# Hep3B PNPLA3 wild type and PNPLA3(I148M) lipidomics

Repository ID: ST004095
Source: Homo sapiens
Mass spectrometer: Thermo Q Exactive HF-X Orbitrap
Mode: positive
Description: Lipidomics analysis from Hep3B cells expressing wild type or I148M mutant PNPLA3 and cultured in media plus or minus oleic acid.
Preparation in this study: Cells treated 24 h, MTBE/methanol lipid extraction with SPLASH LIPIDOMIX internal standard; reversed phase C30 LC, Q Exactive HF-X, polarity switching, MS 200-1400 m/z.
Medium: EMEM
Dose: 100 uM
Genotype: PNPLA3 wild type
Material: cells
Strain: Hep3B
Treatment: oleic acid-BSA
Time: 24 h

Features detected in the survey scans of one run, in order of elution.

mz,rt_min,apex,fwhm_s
920.7992,18.22,5.1e5,5
1388.9599,18.23,2.5e6,11
864.7083,18.23,1.9e6,8
838.7489,18.23,1.6e6,5
1438.9752,18.23,9.2e5,10
1276.3537,18.23,7.9e5,5
547.4718,18.23,5.7e5,7
843.7026,18.25,8.7e5,5
788.6759,18.26,2.2e6,9
762.6607,18.26,7.2e5,7
726.6905,18.26,6.1e5,126
793.6324,18.26,6.0e5,9
878.7777,18.26,5.5e5,5
940.7960,18.28,2.3e6,12
967.8115,18.28,1.5e6,8
945.7516,18.28,1.3e6,12
828.6827,18.28,5.7e5,22
964.7963,18.30,2.7e6,5
938.7807,18.30,1.7e6,6
969.7530,18.30,1.2e6,5
943.7385,18.30,8.4e5,7
991.8081,18.30,5.6e5,5
1419.9289,18.31,6.7e5,10
1414.9747,18.32,5.8e6,10
1464.9906,18.34,2.0e6,10
664.6622,18.34,1.9e6,6
646.6505,18.34,1.3e6,6
1397.9483,18.34,7.8e5,11
722.6656,18.36,6.2e6,5
727.6207,18.36,2.5e6,6
712.6448,18.36,2.1e6,6
423.3831,18.36,1.5e6,5
696.6503,18.36,1.4e6,6
688.6327,18.36,6.6e5,7
759.5915,18.36,5.9e5,6
313.2736,18.36,5.0e5,6
902.8175,18.37,3.9e6,4
876.8025,18.37,3.6e6,5
339.2891,18.37,9.4e5,13
907.7728,18.37,6.0e5,5
738.6606,18.39,7.3e6,7
652.6604,18.39,8.6e5,6
785.6063,18.39,7.9e5,15
876.7651,18.39,5.5e5,8
850.7489,18.39,4.8e5,6
866.7798,18.40,7.1e6,5
871.7359,18.40,3.7e6,5
575.5032,18.40,3.1e6,5
890.7231,18.40,2.9e6,7
940.7405,18.40,2.9e6,5
898.7561,18.40,2.6e6,7
577.5189,18.40,2.5e6,6
549.4876,18.40,2.0e6,5
766.6822,18.40,1.6e6,16
743.6174,18.40,1.5e6,8
604.5378,18.40,1.3e6,16
934.8042,18.40,1.2e6,15
887.7093,18.40,7.4e5,5
945.6947,18.40,6.2e5,4
493.4247,18.40,5.7e5,9
883.7755,18.42,2.1e6,5
1423.9624,18.42,1.1e6,11
1445.9417,18.42,8.7e5,8
895.6797,18.42,5.0e5,7
769.6312,18.43,2.4e6,15
662.6809,18.43,1.0e6,5
687.5711,18.43,1.0e6,7
908.7859,18.43,6.3e5,12
369.3514,18.45,2.4e6,12
1491.0055,18.45,1.6e6,17
1084.8511,18.45,6.7e5,6
966.7542,18.46,7.3e6,5
971.7100,18.46,1.3e6,5
993.7686,18.46,9.4e5,9
987.6839,18.46,6.2e5,4
820.7028,18.46,5.8e5,9
899.7228,18.48,1.1e6,16
846.6668,18.48,7.3e5,8
819.6464,18.48,6.9e5,20
1058.8359,18.49,2.1e6,6
964.7962,18.49,1.6e6,5
1402.9745,18.49,1.1e6,8
844.6788,18.49,1.1e6,7
605.5490,18.49,7.6e5,8
861.6365,18.49,4.9e5,7
840.7072,18.51,7.4e6,8
814.6916,18.51,4.7e6,8
887.6889,18.51,9.4e5,5
903.6621,18.51,7.9e5,5
865.7098,18.51,7.2e5,11
909.7430,18.51,5.3e5,4
878.7232,18.51,5.0e5,11
1467.0051,18.52,6.9e6,7
898.7224,18.52,1.4e6,15
1449.9781,18.52,1.0e6,7
776.7482,18.52,9.5e5,6
696.6499,18.52,9.0e5,5
1471.9551,18.52,5.1e5,9
940.7962,18.54,6.7e6,5
914.7803,18.54,2.9e6,7
945.7522,18.54,1.9e6,5
845.6618,18.54,1.3e6,9
992.7694,18.54,1.2e6,5
831.7028,18.54,7.4e5,28
905.7572,18.54,5.5e5,4
623.5033,18.54,5.0e5,5
961.7248,18.54,5.0e5,5
383.3305,18.55,1.7e6,5
1350.3731,18.55,5.9e5,4
367.3357,18.57,1.5e6,5
1428.9903,18.57,1.4e6,10
805.6855,18.57,8.8e5,20
802.7646,18.57,6.9e5,10
923.7666,18.58,6.4e6,5
897.7507,18.58,6.2e6,7
867.7831,18.58,3.7e6,5
945.8228,18.58,3.2e6,7
603.5344,18.58,3.1e6,16
883.7752,18.58,2.6e6,4
601.5187,18.58,2.1e6,7
913.7237,18.58,1.3e6,6
948.8206,18.58,8.5e5,5
522.5609,18.58,5.8e5,4
974.8348,18.58,5.3e5,5
871.7352,18.60,2.7e6,6
939.7392,18.60,1.5e6,5
857.7595,18.60,1.3e6,6
658.6468,18.60,1.3e6,5
830.6973,18.60,1.2e6,28
659.6505,18.60,9.2e5,4
680.7028,18.60,8.9e5,4
887.7083,18.60,6.6e5,4
862.7488,18.61,3.9e6,4
836.7331,18.61,2.5e6,4
1364.9587,18.61,1.0e6,13
937.6677,18.64,5.7e5,4
872.7116,18.66,2.4e6,28
804.6822,18.66,1.5e6,21
921.6942,18.66,1.4e6,5
880.7160,18.66,1.2e6,21
802.6956,18.66,8.1e5,17
1455.0053,18.67,1.0e6,10
1517.0207,18.67,9.1e5,11
1373.9478,18.67,9.0e5,11
898.7243,18.67,8.2e5,6
1390.9749,18.69,6.0e6,11
947.7099,18.69,2.4e6,6
896.7388,18.69,1.9e6,8
846.6951,18.69,1.3e6,22
963.6842,18.69,9.4e5,5
911.7091,18.69,7.7e5,16
906.8106,18.69,6.3e5,12
1395.9292,18.69,5.8e5,12
998.7825,18.69,5.3e5,6
591.4980,18.69,5.1e5,15
864.7645,18.70,6.9e6,6
966.8119,18.72,2.7e6,7
1399.9639,18.72,2.6e6,11
971.7707,18.72,1.5e6,7
828.7097,18.72,9.4e5,19
838.7457,18.72,6.9e5,10
761.6963,18.72,4.9e5,102
969.7720,18.73,5.2e6,6
916.7953,18.73,5.0e6,14
369.3513,18.73,4.1e6,11
967.8171,18.73,3.1e6,11
752.6760,18.73,3.0e6,8
795.6468,18.73,2.5e6,22
1421.9419,18.73,1.5e6,10
663.5709,18.73,1.4e6,7
678.6757,18.73,1.3e6,8
973.7248,18.73,1.1e6,5
726.6594,18.73,9.0e5,6
277.2160,18.73,7.8e5,7
757.6302,18.73,7.8e5,7
811.6214,18.73,6.8e5,22
685.5547,18.73,6.4e5,10
845.6622,18.74,2.6e6,6
660.6652,18.74,9.4e5,8
861.6370,18.74,8.6e5,5
871.6783,18.76,4.7e6,8
887.6519,18.76,1.7e6,7
295.2265,18.76,8.0e5,9
778.6915,18.77,4.9e6,14
783.6453,18.77,7.1e5,15
942.8102,18.79,3.8e6,5
922.7526,18.79,1.6e6,14
521.4562,18.79,7.6e5,9
932.8267,18.79,5.1e5,11
1447.9556,18.80,1.9e6,9
438.3787,18.80,1.1e6,277
573.4871,18.80,9.6e5,18
904.7966,18.80,6.5e5,8
970.8315,18.80,6.1e5,10
1476.9955,18.80,5.4e5,15
904.7387,18.80,4.9e5,11
1493.0214,18.82,4.5e6,11
1425.9786,18.82,4.2e6,8
802.7640,18.82,9.7e5,4
905.7996,18.82,6.2e5,8
